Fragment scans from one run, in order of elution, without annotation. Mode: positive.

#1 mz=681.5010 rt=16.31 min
large [>25%] at m/z 401.2651, 681.5054.
medium [5-25%] at m/z 621.4808, 402.2675, 495.2608, 551.3326, 439.2028, 607.3800, 403.2819, 552.3362, 622.4838, 319.2220, 493.2433, 404.2816, 663.4598.
small [<5%] at m/z 296.2635, 605.3721, 678.4616, 123.0413, 401.1808, 253.1042, 608.4013.

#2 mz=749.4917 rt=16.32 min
large [>25%] at m/z 709.3784, 681.5054, 401.2677, 682.5126, 710.3797.
medium [5-25%] at m/z 711.3743, 402.2674, 712.3913, 683.5547, 621.4724, 683.5105, 137.0554, 511.1828, 615.5088, 684.5620, 549.3088.
small [<5%] at m/z 217.1922, 393.2242, 87.0537, 545.3248.

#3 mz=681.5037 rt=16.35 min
large [>25%] at m/z 401.2656, 681.5058, 402.2689.
small [<5%] at m/z 125.0192.

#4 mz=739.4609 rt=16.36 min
large [>25%] at m/z 681.5071, 401.2659, 682.5070.
medium [5-25%] at m/z 402.2721, 737.5319, 117.0946, 683.5419.
small [<5%] at m/z 683.5079, 736.4833, 682.4254, 121.1001, 401.2059, 695.4422, 125.0191, 403.2719, 736.5316, 173.1558, 195.0980.

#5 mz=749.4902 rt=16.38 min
large [>25%] at m/z 681.5073, 401.2651, 682.5103.
medium [5-25%] at m/z 402.2678, 683.5089, 709.3855.
small [<5%] at m/z 710.3754, 125.0191, 403.2698, 711.3871.

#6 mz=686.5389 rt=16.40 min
large [>25%] at m/z 686.5380, 323.2520, 683.5086.
medium [5-25%] at m/z 385.2717, 573.4821, 683.5527, 402.2706, 684.5201, 625.5156, 414.3028, 684.5700, 403.2774, 339.2691, 375.1765, 574.4852, 401.2695, 626.5300, 301.2543, 386.2791, 217.1893, 683.6284, 669.5226.

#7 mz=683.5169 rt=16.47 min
large [>25%] at m/z 683.5232, 401.2666, 681.5041, 321.2413, 402.2742.
medium [5-25%] at m/z 495.2695, 615.4977, 616.4973, 623.4955, 322.2379, 551.3241, 621.4848, 401.2289, 552.3367, 263.1642, 123.0409, 608.3959, 573.4705, 148.9537, 624.5058, 223.0957, 574.4847.

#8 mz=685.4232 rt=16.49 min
large [>25%] at m/z 683.5215, 321.2365, 669.5053.
medium [5-25%] at m/z 573.4832, 670.4995, 682.5137, 401.2645, 385.2716, 615.4927, 322.2404, 335.2514, 313.2785, 574.4954, 575.4866, 255.1553, 245.1686, 176.1469, 317.2428, 193.0830, 683.1071, 137.0535, 323.2534.

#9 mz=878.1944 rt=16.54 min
large [>25%] at m/z 541.1194, 542.1218, 467.0995, 543.1193, 359.0571, 433.0772.
medium [5-25%] at m/z 544.1180, 468.1034, 360.0565, 616.1446, 211.0195, 615.1429, 361.0658, 469.0935, 285.0319, 434.0786, 617.1445.
small [<5%] at m/z 536.3168, 137.0061, 435.0628, 466.9754.

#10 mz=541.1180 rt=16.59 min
large [>25%] at m/z 541.1210.
medium [5-25%] at m/z 311.2970, 264.2650, 256.2633, 236.2367, 257.2689.
small [<5%] at m/z 224.2347, 352.1783, 337.1942, 301.0611, 257.2461, 284.2982, 360.0370, 195.1015, 254.2381, 211.0854, 265.2665, 221.1261, 237.2402, 177.0949, 293.1399.

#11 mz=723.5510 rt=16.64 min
large [>25%] at m/z 723.5522, 685.4345, 445.2922.
medium [5-25%] at m/z 686.4432, 361.2678, 551.3279, 495.2656, 446.2982, 721.5372, 148.9984, 721.4731.
small [<5%] at m/z 663.4445, 595.4617, 607.3863, 608.3901, 195.0971, 663.5353, 720.5054, 598.4846, 339.1683, 387.2596.

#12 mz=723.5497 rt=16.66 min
large [>25%] at m/z 723.5511, 445.2914.
medium [5-25%] at m/z 685.4383, 361.2685, 446.2967.
small [<5%] at m/z 686.4375, 495.2547, 148.9970, 551.3212, 362.2768, 663.5363, 664.5469, 496.2628, 597.4813, 447.3004, 237.1125, 173.0938, 607.3799, 168.0376, 685.2803, 337.1634, 595.4604.

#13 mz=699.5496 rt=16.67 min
large [>25%] at m/z 699.5534.
medium [5-25%] at m/z 697.5708, 359.2570, 641.5088, 697.5219, 640.5337, 337.2725, 321.2777, 631.4916, 363.2824.
small [<5%] at m/z 642.5292, 323.1377, 405.2612, 393.1741, 223.0928, 193.0966, 109.0985.

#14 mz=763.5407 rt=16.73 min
large [>25%] at m/z 763.5433.
medium [5-25%] at m/z 401.2642, 403.2737, 703.5132, 699.4923, 101.0726, 623.5336.
small [<5%] at m/z 761.3881, 761.6016.

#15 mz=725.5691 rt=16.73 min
large [>25%] at m/z 725.5645, 685.4333, 686.4374, 723.5521.
medium [5-25%] at m/z 687.4405.
small [<5%] at m/z 445.2954, 446.2953, 597.4717, 148.9980, 722.5366, 685.3466, 363.2786, 495.2607, 323.1940, 361.2646, 407.2105, 647.4228, 235.1273, 319.1461, 685.1947.

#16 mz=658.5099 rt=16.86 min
large [>25%] at m/z 375.2513, 377.2649, 658.5103.
medium [5-25%] at m/z 401.2644, 376.2587, 378.2650, 125.0223, 402.2659, 379.2768.
small [<5%] at m/z 179.0682, 597.4876, 295.2602, 379.2071, 327.1358, 375.1884, 163.0775.

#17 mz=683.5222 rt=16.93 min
large [>25%] at m/z 683.5241, 401.2653.
medium [5-25%] at m/z 403.2812, 402.2696.
small [<5%] at m/z 404.2840, 623.5023, 624.5015, 341.2416, 125.0223.

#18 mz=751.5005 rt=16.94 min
large [>25%] at m/z 683.5220, 401.2656, 684.5248.
medium [5-25%] at m/z 402.2720, 685.5280, 403.2755.
small [<5%] at m/z 401.2025, 683.4385, 125.0215, 683.2996, 404.2806.

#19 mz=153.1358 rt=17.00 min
large [>25%] at m/z 153.1382.
medium [5-25%] at m/z 125.1085, 96.0810, 98.0826, 111.0946.
small [<5%] at m/z 126.1091.

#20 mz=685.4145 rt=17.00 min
large [>25%] at m/z 401.2638, 683.5175.
medium [5-25%] at m/z 402.2669, 403.2708, 125.0207.
small [<5%] at m/z 581.4916.

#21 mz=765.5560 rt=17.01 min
large [>25%] at m/z 765.5571.
medium [5-25%] at m/z 403.2773, 683.5129, 227.0261, 705.5597, 102.1309, 203.0179, 100.1115, 174.9883, 706.5441.
small [<5%] at m/z 179.0601, 763.5228, 410.2724, 157.1232, 617.4185, 267.1289.

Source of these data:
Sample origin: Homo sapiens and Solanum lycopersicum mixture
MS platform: maXis
Study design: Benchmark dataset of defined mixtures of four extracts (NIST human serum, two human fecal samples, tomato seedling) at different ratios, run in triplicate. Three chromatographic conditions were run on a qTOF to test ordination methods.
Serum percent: 0
Extract: 70/30 methanol/water, SPE Oasis HLB
Material: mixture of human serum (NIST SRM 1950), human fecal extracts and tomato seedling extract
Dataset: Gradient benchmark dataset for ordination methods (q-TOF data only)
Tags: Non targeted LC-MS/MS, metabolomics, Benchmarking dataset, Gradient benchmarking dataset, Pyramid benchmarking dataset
